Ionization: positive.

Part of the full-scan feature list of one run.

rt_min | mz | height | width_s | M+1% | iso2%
0.72 | 183.964 | 1.8e2 | 4 | - | -
0.72 | 524.900 | 1.1e2 | 5 | - | -
0.72 | 255.945 | 9.9e1 | 4 | - | -
0.72 | 612.883 | 9.5e1 | 3 | - | -
0.72 | 412.919 | 8.6e1 | 4 | - | -
0.72 | 555.856 | 8.1e1 | 3 | - | -
0.72 | 525.903 | 7.9e1 | 4 | - | -
0.73 | 213.916 | 3.2e2 | 4 | - | -
0.73 | 140.962 | 2.7e2 | 5 | - | -
0.73 | 184.961 | 1.9e2 | 4 | - | -
0.73 | 299.904 | 1.2e2 | 4 | - | -
0.73 | 702.791 | 9.0e1 | 4 | - | -
0.74 | 214.916 | 1.0e2 | 4 | - | -
0.78 | 274.874 | 2.6e2 | 3 | - | -
0.78 | 526.754 | 2.6e2 | 2 | - | -
0.79 | 716.607 | 2.8e2 | 3 | - | -
0.79 | 702.629 | 8.5e1 | 3 | - | -
0.79 | 290.844 | 2.8e3 | 4 | - | -
0.79 | 206.880 | 1.7e3 | 3 | - | -
0.79 | 122.923 | 1.1e3 | 3 | - | -
0.79 | 292.846 | 9.7e2 | 3 | - | -
0.79 | 542.726 | 6.2e2 | 3 | - | -
0.79 | 458.766 | 5.6e2 | 2 | - | -
0.79 | 208.885 | 5.3e2 | 3 | - | -
0.79 | 544.725 | 3.4e2 | 3 | - | -
0.79 | 632.645 | 3.1e2 | 3 | - | -
0.79 | 634.645 | 2.1e2 | 3 | - | -
0.79 | 294.848 | 1.2e2 | 3 | - | -
0.79 | 786.581 | 1.1e2 | 4 | - | -
0.81 | 112.897 | 5.4e2 | 2 | - | -
0.82 | 204.870 | 3.3e2 | 3 | - | -
0.82 | 208.976 | 2.2e2 | 2 | - | -
0.82 | 222.990 | 2.2e2 | 3 | - | -
0.83 | 185.033 | 3.4e2 | 4 | - | -
0.83 | 166.915 | 1.8e2 | 2 | - | -
0.83 | 171.019 | 8.5e1 | 2 | - | -
0.84 | 104.101 | 6.0e2 | 3 | - | -
0.84 | 296.066 | 1.4e2 | 3 | - | -
0.84 | 348.778 | 9.5e1 | 4 | - | -
0.84 | 105.112 | 8.5e1 | 3 | - | -
0.85 | 258.111 | 2.3e2 | 4 | 13 | -
0.85 | 310.827 | 9.7e1 | 4 | - | -
0.85 | 148.057 | 6.3e2 | 3 | - | -
0.85 | 130.047 | 4.8e2 | 4 | 11 | -
0.85 | 102.055 | 1.8e2 | 3 | - | -
0.85 | 149.064 | 7.6e1 | 4 | - | -
0.86 | 104.069 | 1.8e2 | 2 | - | -
0.86 | 215.019 | 1.1e2 | 3 | - | -
0.87 | 147.076 | 3.3e2 | 3 | - | -
0.88 | 104.105 | 2.4e2 | 4 | - | -
0.88 | 219.026 | 1.9e2 | 3 | - | -
0.88 | 249.036 | 7.8e1 | 3 | - | -
0.89 | 455.112 | 8.2e2 | 3 | 15 | -
0.89 | 138.053 | 3.6e2 | 3 | - | -
0.90 | 293.061 | 9.2e2 | 2 | - | -
0.91 | 116.068 | 4.3e2 | 2 | - | -
0.92 | 543.126 | 1.0e3 | 3 | 21 | 15
0.92 | 325.112 | 4.5e2 | 3 | - | -
0.92 | 490.176 | 4.2e2 | 4 | - | -
0.93 | 365.105 | 3.7e2 | 6 | - | -
0.93 | 343.124 | 2.9e2 | 2 | - | -
0.93 | 127.039 | 2.5e2 | 4 | - | -
0.93 | 123.056 | 1.6e2 | 2 | - | -
0.93 | 145.049 | 1.6e2 | 3 | - | -
0.93 | 161.093 | 1.2e2 | 3 | - | -
0.93 | 325.039 | 1.1e2 | 2 | - | -
0.93 | 707.201 | 1.1e2 | 4 | - | -
0.93 | 484.118 | 1.0e2 | 2 | - | -
0.93 | 261.039 | 9.1e1 | 3 | - | -
0.93 | 514.123 | 8.4e1 | 4 | - | -
0.93 | 136.064 | 7.6e1 | 3 | - | -
0.94 | 276.119 | 4.0e2 | 4 | - | -
0.94 | 503.207 | 1.9e2 | 3 | - | -
0.94 | 1407.420 | 1.1e2 | 3 | - | -
0.94 | 476.163 | 1.1e2 | 5 | - | -
0.94 | 1749.539 | 7.5e1 | 3 | - | -
0.94 | 643.163 | 7.3e1 | 4 | - | -
0.95 | 381.063 | 3.5e3 | 9 | - | -
0.95 | 382.079 | 8.9e2 | 6 | - | -
0.95 | 383.079 | 6.7e2 | 7 | 15 | -
0.95 | 723.190 | 5.9e2 | 3 | 23 | 15
0.95 | 460.202 | 2.7e2 | 4 | - | -
0.95 | 1065.303 | 2.0e2 | 4 | - | -
0.96 | 263.015 | 5.8e2 | 12 | - | -
0.96 | 264.023 | 8.3e1 | 8 | - | -
0.96 | 859.120 | 1.0e2 | 3 | - | -
0.97 | 118.086 | 2.2e2 | 4 | - | -
0.98 | 277.033 | 2.5e2 | 8 | - | -
0.98 | 517.002 | 1.3e2 | 7 | - | -
0.99 | 242.989 | 5.0e2 | 4 | 11 | 11
0.99 | 623.058 | 1.3e2 | 4 | 21 | -
1.03 | 365.106 | 1.9e2 | 5 | - | -
1.22 | 543.121 | 8.4e1 | 5 | - | -
1.23 | 276.117 | 1.3e2 | 5 | - | -
1.24 | 276.122 | 1.2e2 | 5 | - | -
1.29 | 277.105 | 8.2e1 | 3 | - | -
1.32 | 118.086 | 2.2e2 | 3 | - | -
1.33 | 348.065 | 1.0e3 | 2 | - | -
1.33 | 484.114 | 2.2e2 | 2 | - | -
1.33 | 277.034 | 1.8e2 | 3 | - | -
1.33 | 161.092 | 9.5e1 | 3 | - | -
1.33 | 217.127 | 8.3e1 | 2 | - | -
1.34 | 349.077 | 1.4e2 | 4 | - | -
1.34 | 364.064 | 1.0e2 | 3 | - | -
1.34 | 136.061 | 7.9e1 | 3 | - | -
1.35 | 185.007 | 9.7e1 | 4 | - | -
1.43 | 133.032 | 9.3e1 | 6 | - | -
1.44 | 150.058 | 1.6e2 | 6 | - | -
1.49 | 449.969 | 9.9e1 | 3 | - | -
1.50 | 242.989 | 2.8e2 | 4 | - | -
1.50 | 169.012 | 2.5e2 | 4 | - | -
1.50 | 113.025 | 9.3e1 | 4 | - | -
1.50 | 462.978 | 9.1e1 | 3 | - | -
1.50 | 125.024 | 8.4e1 | 3 | - | -
1.50 | 141.018 | 7.8e1 | 4 | - | -
1.50 | 227.018 | 7.6e1 | 4 | - | -
1.52 | 393.982 | 2.8e2 | 5 | - | -
1.52 | 129.018 | 2.2e2 | 4 | - | -
1.52 | 139.004 | 1.9e2 | 4 | - | -
1.53 | 437.974 | 2.2e2 | 4 | - | -
1.54 | 381.081 | 7.6e1 | 9 | - | -
1.55 | 337.088 | 2.1e2 | 4 | 31 | -
1.80 | 165.052 | 4.8e2 | 12 | - | -
1.80 | 123.043 | 4.4e2 | 6 | - | -
1.82 | 322.083 | 4.2e2 | 3 | 33 | -
1.82 | 643.165 | 2.9e2 | 3 | 29 | -
1.82 | 330.057 | 1.1e2 | 4 | - | -
1.83 | 332.134 | 2.3e2 | 3 | - | -
1.83 | 130.050 | 9.2e1 | 3 | - | -
1.89 | 136.075 | 2.6e2 | 5 | - | -
1.89 | 407.994 | 1.1e2 | 3 | - | -
1.89 | 147.045 | 8.8e1 | 5 | - | -
1.89 | 183.085 | 8.8e1 | 6 | - | -
1.89 | 289.973 | 8.0e1 | 5 | - | -
1.89 | 182.077 | 6.6e2 | 4 | - | -
1.89 | 307.078 | 3.2e2 | 3 | 32 | -
1.90 | 613.159 | 1.9e2 | 5 | 49 | 26
1.90 | 101.022 | 1.6e2 | 5 | - | -
1.96 | 132.098 | 4.5e2 | 4 | - | -
1.96 | 348.070 | 3.4e2 | 3 | 13 | -
1.99 | 136.060 | 4.3e2 | 2 | 11 | -
1.99 | 269.109 | 4.1e2 | 4 | 17 | -
2.05 | 152.057 | 1.6e2 | 4 | - | -
2.05 | 284.100 | 1.1e2 | 3 | - | -
2.12 | 334.162 | 7.5e1 | 3 | - | -
2.17 | 229.153 | 1.3e2 | 5 | - | -
2.19 | 261.145 | 1.1e2 | 4 | - | -
2.20 | 158.963 | 8.9e1 | 20 | 12 | -
2.39 | 217.155 | 7.5e1 | 3 | - | -
2.55 | 167.091 | 2.2e2 | 3 | 12 | -
2.55 | 121.085 | 1.7e2 | 4 | - | -
2.56 | 121.086 | 1.6e2 | 4 | - | -
2.56 | 131.050 | 9.6e1 | 2 | - | -
2.60 | 434.163 | 7.5e1 | 4 | - | -
2.66 | 369.998 | 1.2e2 | 3 | - | -
2.66 | 384.115 | 1.2e2 | 3 | - | -
2.66 | 203.141 | 8.5e1 | 2 | - | -
2.71 | 220.117 | 4.5e2 | 3 | 17 | -
2.78 | 308.093 | 9.8e1 | 4 | 15 | -
2.79 | 404.151 | 1.2e2 | 5 | - | -
2.85 | 259.042 | 7.5e1 | 4 | - | -
2.86 | 219.050 | 1.8e2 | 4 | - | -
2.86 | 203.139 | 1.6e2 | 3 | - | -
2.86 | 233.148 | 1.3e2 | 4 | - | -
2.93 | 474.170 | 6.9e2 | 3 | - | -
3.02 | 158.963 | 1.0e2 | 5 | - | -
3.04 | 298.096 | 1.1e2 | 3 | - | -
3.06 | 501.121 | 2.8e2 | 3 | - | -
3.10 | 229.156 | 1.1e2 | 8 | - | -
3.15 | 448.189 | 8.8e2 | 3 | 24 | -
3.17 | 158.961 | 9.4e1 | 8 | - | -
3.20 | 205.094 | 4.2e2 | 4 | - | -
3.20 | 189.074 | 1.4e2 | 3 | - | -
3.22 | 593.198 | 1.2e2 | 3 | - | -
3.24 | 307.168 | 1.7e2 | 3 | - | -
3.24 | 483.047 | 7.3e1 | 3 | - | -
3.25 | 787.182 | 9.3e1 | 2 | - | -
3.27 | 561.237 | 2.8e2 | 4 | 25 | -
3.31 | 359.226 | 1.1e2 | 4 | - | -
3.35 | 261.146 | 8.1e1 | 2 | - | -
3.36 | 231.169 | 2.7e2 | 2 | - | -
3.37 | 730.162 | 1.3e2 | 3 | - | -
3.47 | 158.963 | 1.2e2 | 46 | - | -
3.52 | 611.153 | 2.3e2 | 5 | 30 | -
3.53 | 611.161 | 1.9e2 | 4 | 37 | -
3.57 | 743.208 | 7.4e1 | 3 | - | -
3.61 | 563.134 | 2.1e2 | 3 | 34 | -
3.61 | 580.139 | 1.9e2 | 4 | - | -
3.61 | 613.134 | 1.4e2 | 4 | - | -
3.61 | 1215.193 | 1.1e2 | 3 | 55 | 45
3.61 | 607.604 | 9.9e1 | 3 | 120 | -
3.62 | 582.149 | 2.8e3 | 3 | 24 | 5
3.62 | 1161.283 | 5.2e2 | 3 | 57 | -
3.62 | 1741.426 | 1.6e2 | 2 | - | -
3.62 | 579.127 | 1.4e2 | 4 | - | -
3.63 | 436.175 | 1.1e2 | 11 | - | -
3.64 | 693.072 | 7.4e1 | 5 | - | -
3.65 | 177.056 | 1.4e2 | 4 | - | -
3.67 | 727.206 | 7.8e1 | 4 | - | -
3.68 | 449.107 | 1.6e2 | 3 | - | -
